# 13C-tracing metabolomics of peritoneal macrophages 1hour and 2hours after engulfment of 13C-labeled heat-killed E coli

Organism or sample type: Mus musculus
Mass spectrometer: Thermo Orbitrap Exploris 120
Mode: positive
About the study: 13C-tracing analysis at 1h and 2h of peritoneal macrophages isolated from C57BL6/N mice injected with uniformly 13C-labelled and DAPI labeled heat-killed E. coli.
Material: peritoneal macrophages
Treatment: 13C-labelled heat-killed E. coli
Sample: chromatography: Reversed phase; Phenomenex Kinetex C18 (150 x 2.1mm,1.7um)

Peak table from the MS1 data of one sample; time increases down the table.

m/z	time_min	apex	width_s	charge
195.968	0.73	1.2e5	5	-
313.108	0.73	1.1e5	4	-
359.007	0.73	1.1e5	4	-
224.077	0.73	9.9e4	4	-
176.111	0.73	9.3e4	2	-
342.015	0.73	9.1e4	4	-
308.103	0.73	9.0e4	3	-
110.542	0.73	8.4e4	4	-
331.045	0.73	7.9e4	5	-
147.594	0.74	5.7e5	2	-
356.155	0.74	1.6e5	4	-
283.263	0.74	1.3e5	60	-
242.087	0.74	1.3e5	3	-
468.057	0.74	1.2e5	4	-
203.055	0.74	9.8e4	4	-
88.023	0.74	9.3e4	1	-
692.017	0.74	9.1e4	5	-
158.037	0.74	8.1e4	5	-
176.010	0.74	7.9e4	6	-
291.082	0.74	7.6e4	4	-
104.053	0.74	5.6e5	4	-
100.076	0.74	1.8e5	61	-
246.108	0.74	1.3e5	4	-
142.063	0.74	9.7e4	8	-
151.058	0.74	9.0e4	2	-
286.097	0.74	8.4e4	3	-
146.027	0.75	1.5e6	2	1
175.031	0.75	1.9e5	5	-
191.001	0.75	7.8e4	4	-
112.024	0.75	7.7e4	2	-
99.512	0.75	1.5e6	2	-
152.054	0.75	4.4e5	4	1
256.103	0.75	1.9e5	5	-
166.026	0.75	1.4e5	5	-
153.041	0.75	7.8e5	6	1
165.055	0.75	7.1e5	2	1
370.171	0.75	1.9e5	4	-
268.141	0.75	1.2e5	2	-
155.075	0.75	9.0e4	4	-
349.118	0.75	8.6e4	5	-
310.059	0.75	8.2e4	15	-
112.519	0.75	7.6e4	4	-
268.104	0.76	4.6e5	11	-
99.531	0.76	3.5e5	57	-
691.012	0.76	2.7e5	5	-
174.012	0.76	2.3e5	11	-
168.983	0.76	1.7e5	6	-
708.039	0.76	1.2e5	5	-
111.020	0.76	1.4e6	3	-
110.020	0.76	1.3e6	2	-
260.160	0.76	7.6e5	11	1
90.507	0.76	2.9e5	5	-
527.084	0.76	1.2e5	3	-
147.044	0.76	7.6e4	5	-
172.977	0.77	7.5e5	3	-
186.993	0.77	1.1e5	8	-
488.999	0.77	9.9e4	5	-
127.979	0.77	8.5e4	6	-
110.522	0.77	1.6e5	2	-
94.045	0.78	2.3e5	58	-
110.020	0.78	1.6e6	1	-
538.932	0.78	8.0e4	11	-
193.930	0.79	2.7e5	37	-
234.957	0.79	1.9e5	30	-
98.014	0.79	1.3e5	22	-
178.991	0.79	1.2e5	57	-
404.236	0.79	1.3e5	3	-
108.518	0.80	1.2e5	14	-
287.980	0.80	8.4e4	6	-
88.023	0.80	8.2e4	17	-
281.946	0.80	9.4e4	14	-
190.988	0.81	1.2e5	12	-
154.990	0.82	6.3e5	4	-
442.971	0.83	1.0e5	22	-
113.017	0.83	9.8e4	57	-
234.153	0.83	8.6e4	11	-
184.986	0.83	3.0e5	9	-
486.961	0.83	3.0e5	26	-
233.150	0.85	7.0e5	12	-
172.977	0.86	9.4e5	12	-
211.941	0.86	1.4e5	32	-
158.961	0.87	4.3e5	4	-
138.122	0.87	4.2e5	7	-
269.088	0.88	7.8e5	13	1
133.099	0.88	1.0e5	8	-
136.115	0.88	7.7e4	9	-
176.038	0.88	2.8e5	10	-
154.990	0.89	7.0e5	4	-
134.106	0.89	1.2e5	8	-
291.070	0.89	3.4e5	6	1
237.090	0.90	1.9e5	10	-
118.528	0.91	2.9e5	7	-
159.969	0.92	6.2e5	10	1
154.990	0.93	7.4e5	2	-
239.103	0.93	4.7e5	8	1
138.122	0.93	3.7e5	4	-
264.101	0.93	1.3e5	10	-
77.999	0.94	3.9e5	10	-
154.990	0.95	7.8e5	1	1
278.117	0.96	1.8e5	9	1
232.027	0.96	1.0e5	8	-
221.095	0.97	3.3e5	11	-
111.519	0.97	7.7e4	28	-
266.148	0.97	1.2e5	3	2
179.128	0.97	1.1e5	4	-
203.139	0.98	1.1e6	8	1
261.145	0.98	8.5e5	8	1
81.521	0.98	7.5e5	18	-
383.712	0.98	1.1e5	3	-
101.509	0.98	1.2e5	56	-
215.139	0.98	2.1e5	9	1
384.860	0.98	1.2e5	2	3
158.586	0.98	1.1e5	4	2
167.100	0.98	7.8e4	3	-
181.996	0.98	7.8e4	6	-
159.969	0.99	6.3e5	4	-
112.018	0.99	6.1e5	19	-
251.106	0.99	1.4e5	5	-
156.991	0.99	1.1e5	51	-
262.165	1.00	9.1e4	8	-
141.959	1.00	1.5e6	16	-
218.139	1.00	9.5e5	6	1
154.990	1.00	9.5e5	3	-
90.507	1.00	4.2e5	5	-
131.975	1.00	4.0e5	14	-
513.262	1.00	9.3e4	13	-
322.107	1.00	7.8e4	6	-
77.999	1.01	4.5e5	4	-
280.129	1.01	3.7e5	7	-
294.181	1.01	9.3e4	7	-
68.994	1.01	2.2e5	12	-
279.101	1.01	9.5e4	6	-
175.613	1.02	9.2e4	4	-
91.028	1.02	1.0e5	14	-
303.145	1.03	1.5e5	6	-
269.113	1.03	5.9e5	6	1
296.124	1.04	1.2e5	7	-
68.993	1.04	2.4e5	5	-
81.521	1.05	8.2e5	8	-
124.592	1.05	1.0e5	5	-
271.075	1.06	1.1e5	12	-
111.020	1.07	1.4e6	17	-
82.537	1.07	6.6e5	26	-
77.999	1.07	4.9e5	10	-
184.986	1.07	3.3e5	14	-
181.996	1.07	9.1e4	7	-
159.969	1.07	7.1e5	2	-
91.505	1.07	1.5e5	53	-
115.964	1.08	1.5e5	29	-
167.999	1.08	1.1e5	51	-
310.140	1.08	2.1e5	9	-
247.111	1.09	1.2e5	10	-
116.524	1.09	8.4e4	14	-
112.018	1.11	5.8e5	9	-
98.510	1.11	8.7e4	2	-
131.974	1.11	4.8e5	9	-
294.145	1.11	3.7e5	11	-
100.011	1.12	1.8e5	55	-
90.507	1.12	3.9e5	11	-
68.993	1.12	2.5e5	2	-
283.129	1.12	1.7e5	10	-
126.972	1.12	1.4e5	53	-
111.522	1.12	1.4e5	38	-
322.187	1.12	1.3e5	9	1
102.034	1.13	5.5e5	28	-
154.990	1.13	1.0e6	12	-
172.956	1.13	3.2e5	39	-
100.510	1.14	8.2e5	20	-
184.986	1.15	2.9e5	3	-
217.155	1.16	5.2e5	11	-
91.028	1.16	9.1e4	5	-
79.018	1.16	3.9e5	28	-
90.507	1.16	3.6e5	2	-
68.993	1.17	2.5e5	3	-
84.081	1.17	1.6e6	2	-
87.004	1.17	7.3e5	31	-
99.011	1.17	1.3e5	45	-
311.124	1.18	8.3e4	12	-
235.111	1.19	1.1e5	14	-
267.134	1.19	3.4e5	13	1
367.150	1.19	2.0e5	14	-
159.969	1.20	7.8e5	7	-
112.018	1.20	5.2e5	2	-
164.074	1.20	9.4e4	12	-
131.974	1.21	4.5e5	1	-
184.986	1.21	3.1e5	1	-
77.999	1.21	4.5e5	2	-
81.521	1.22	7.8e5	5	-
167.090	1.22	7.6e5	1	-
111.020	1.23	1.3e6	15	-
184.986	1.23	3.2e5	1	-
68.993	1.23	2.6e5	2	-
181.996	1.23	9.9e4	8	-
154.990	1.23	9.9e5	3	-
119.086	1.24	2.1e5	55	1
77.999	1.24	5.2e5	10	-
131.974	1.24	4.6e5	3	-
195.993	1.24	2.5e5	54	1
159.969	1.25	8.5e5	2	-
167.013	1.25	1.1e5	58	-
82.537	1.25	6.9e5	15	-
281.113	1.25	1.6e5	14	1
112.018	1.25	5.3e5	2	-
68.993	1.26	2.3e5	2	-
100.014	1.26	1.4e5	53	-
90.526	1.26	1.6e6	2	-
184.986	1.26	3.2e5	4	-
181.996	1.26	1.0e5	4	-
131.974	1.27	4.7e5	1	-
70.013	1.27	2.7e5	26	-
182.962	1.28	8.8e4	53	-
154.990	1.28	9.6e5	3	-
68.993	1.28	2.4e5	2	-
174.953	1.28	1.1e5	52	-
91.028	1.28	9.9e4	28	-
131.974	1.29	4.8e5	3	-
84.081	1.29	1.4e6	6	-
121.065	1.29	1.5e5	57	1
166.091	1.29	8.9e4	11	-
175.116	1.30	1.3e5	14	-
202.078	1.30	8.1e5	10	-
102.034	1.30	4.7e5	8	-
112.018	1.30	5.0e5	4	-
183.988	1.30	1.3e5	49	1
105.016	1.30	7.8e4	23	-
115.964	1.31	1.3e5	5	-
166.090	1.31	9.7e4	6	-
166.082	1.31	8.6e4	5	-
139.963	1.32	1.3e5	46	-
154.990	1.32	1.0e6	2	-
90.009	1.32	4.9e5	33	-
186.131	1.32	7.8e4	52	-
120.081	1.33	1.3e6	16	-
83.536	1.33	7.9e4	16	-
84.081	1.34	1.6e6	2	-
184.986	1.34	3.3e5	7	-
68.993	1.34	3.0e5	5	-
101.096	1.34	9.4e4	51	-
149.060	1.34	7.6e4	13	-
100.510	1.34	7.7e5	1	-
131.974	1.34	5.2e5	4	-
159.969	1.34	9.2e5	4	1
100.510	1.35	7.0e5	2	-
112.018	1.35	4.9e5	2	-
112.528	1.35	9.6e4	43	-
143.997	1.35	7.9e4	56	-
87.081	1.35	1.3e5	47	-
121.084	1.35	1.1e5	13	-
111.969	1.36	1.3e5	46	-
154.967	1.36	1.4e5	53	-
166.082	1.36	8.3e4	3	-
84.081	1.37	1.6e6	1	-
158.003	1.38	3.2e5	56	-
202.078	1.38	8.3e5	19	-
223.064	1.38	9.0e4	51	-
84.081	1.39	1.5e6	5	-
159.969	1.39	9.3e5	2	-
87.004	1.39	6.8e5	11	-
68.993	1.39	2.8e5	1	-
79.018	1.39	4.2e5	26	-
131.974	1.40	4.6e5	2	-
148.977	1.40	1.5e5	38	-
176.013	1.40	7.8e4	53	-
186.981	1.41	1.4e5	56	-
114.074	1.42	1.0e5	47	-
82.537	1.43	5.7e5	2	-
112.018	1.43	4.9e5	3	-
181.996	1.43	8.4e4	6	-
102.034	1.43	5.3e5	13	-
68.993	1.43	2.3e5	2	-
159.969	1.43	8.7e5	3	-
184.986	1.43	3.3e5	2	-
403.233	1.44	6.8e5	8	-
343.211	1.44	1.6e5	59	1
425.215	1.44	1.0e5	31	1
329.159	1.44	9.1e4	4	-
98.510	1.46	1.2e5	6	-
170.488	1.46	8.7e4	51	-
280.129	1.46	8.1e4	12	-
154.990	1.47	9.8e5	8	-
159.969	1.47	8.9e5	2	1
81.521	1.47	7.1e5	2	-
125.986	1.47	1.9e5	57	-
184.485	1.47	8.1e4	42	-
84.081	1.47	1.5e6	1	-
184.985	1.47	3.0e5	1	-
128.951	1.48	1.4e5	54	-
98.514	1.48	9.8e4	4	-
68.993	1.48	2.6e5	4	-
295.129	1.48	1.9e5	12	1
99.513	1.49	1.6e6	1	-
111.021	1.49	1.2e6	2	-
181.996	1.49	9.2e4	4	-
249.127	1.51	3.8e5	13	1
159.969	1.51	8.1e5	2	-
118.528	1.51	4.5e5	46	-
81.521	1.52	7.3e5	8	-
220.137	1.53	2.6e5	13	-
181.996	1.53	8.0e4	3	2
84.081	1.53	1.5e6	7	-
184.986	1.53	3.1e5	4	-
246.145	1.54	7.6e5	14	1
279.093	1.54	2.6e5	16	1
68.993	1.54	2.5e5	6	-
130.967	1.54	1.5e5	41	-
102.034	1.57	4.6e5	3	-
176.972	1.57	3.7e5	40	-
184.986	1.57	3.1e5	2	-
158.961	1.57	1.5e6	43	-
159.969	1.57	8.8e5	4	-
82.537	1.57	6.6e5	14	-
87.004	1.57	6.4e5	7	-
199.988	1.57	2.5e5	42	-
171.993	1.57	2.4e5	42	-
115.964	1.57	1.4e5	15	-
154.990	1.58	9.5e5	8	-
200.972	1.58	4.0e5	55	-
180.990	1.58	1.4e5	49	-
151.035	1.58	1.0e5	57	-
111.522	1.58	1.2e5	20	-
223.988	1.59	4.3e5	57	-
156.966	1.59	9.2e4	36	-
169.977	1.60	1.0e5	54	-
141.114	1.61	3.3e5	58	-
201.008	1.61	2.0e5	44	-
203.139	1.61	1.1e6	8	-
102.034	1.61	3.9e5	2	-
90.526	1.61	1.5e6	5	-
68.993	1.61	2.5e5	1	-
119.536	1.61	1.5e5	43	-
84.081	1.62	1.4e6	3	-
159.969	1.62	9.6e5	4	-
186.956	1.62	6.0e5	37	-
131.974	1.62	4.9e5	4	-
287.889	1.62	1.2e5	31	-
276.897	1.62	8.3e4	32	-
204.967	1.62	8.2e4	31	-
260.161	1.63	5.8e5	9	1
200.996	1.63	1.0e5	9	-
90.007	1.63	1.5e5	15	-
304.892	1.63	8.3e4	29	-
81.521	1.64	6.1e5	3	-
154.990	1.64	1.0e6	4	-
77.999	1.64	4.9e5	12	-
99.013	1.64	2.9e5	49	-
367.703	1.64	2.5e5	1	-
194.118	1.64	2.4e5	1	-
102.128	1.64	2.1e5	3	-
578.275	1.65	5.7e5	1	-
578.024	1.65	5.1e5	1	2
90.507	1.65	3.4e5	6	-
578.776	1.65	1.8e5	1	-
100.510	1.65	6.7e5	2	-
88.509	1.65	4.9e5	47	-
322.690	1.65	2.0e5	1	2
718.884	1.65	1.7e5	1	-
288.192	1.65	1.7e5	3	-
376.154	1.65	1.2e5	3	-
396.547	1.65	9.3e4	1	-
757.412	1.66	7.8e5	1	-
720.389	1.66	7.3e5	1	-
546.001	1.66	5.9e5	1	2
719.887	1.66	4.6e5	1	-
756.409	1.66	4.5e5	1	2
719.386	1.66	3.1e5	1	-
359.849	1.66	2.3e5	1	-
453.912	1.66	2.0e5	1	-
757.912	1.66	1.2e5	1	-
120.081	1.66	1.1e5	3	-
498.568	1.66	1.0e5	1	-
522.581	1.66	1.0e5	1	-
783.870	1.66	9.3e4	1	-
754.904	1.66	8.1e4	1	-
485.639	1.66	1.6e6	1	-
237.123	1.66	1.3e6	2	1
494.008	1.66	1.1e6	1	2
485.839	1.66	8.8e5	1	-
546.251	1.66	5.9e5	1	-
607.048	1.66	5.8e5	1	-
224.631	1.66	5.2e5	1	2
517.275	1.66	5.1e5	1	2
395.809	1.66	5.1e5	1	-
755.907	1.66	2.5e5	1	-
196.097	1.66	2.0e5	2	-
546.753	1.66	1.5e5	1	-
728.000	1.66	1.5e5	1	-
110.521	1.66	1.2e5	5	-
343.198	1.66	1.2e5	2	-
523.250	1.66	1.1e5	1	-
90.005	1.66	8.3e4	16	-
622.326	1.66	1.3e6	1	-
638.807	1.66	1.1e6	1	2
494.258	1.66	1.0e6	1	2
99.014	1.66	9.6e5	52	-
393.970	1.66	9.5e5	1	2
189.123	1.66	9.5e5	3	1
97.515	1.66	8.4e5	51	1
395.608	1.66	8.4e5	1	-
622.075	1.66	8.3e5	1	2
394.221	1.66	8.0e5	1	-
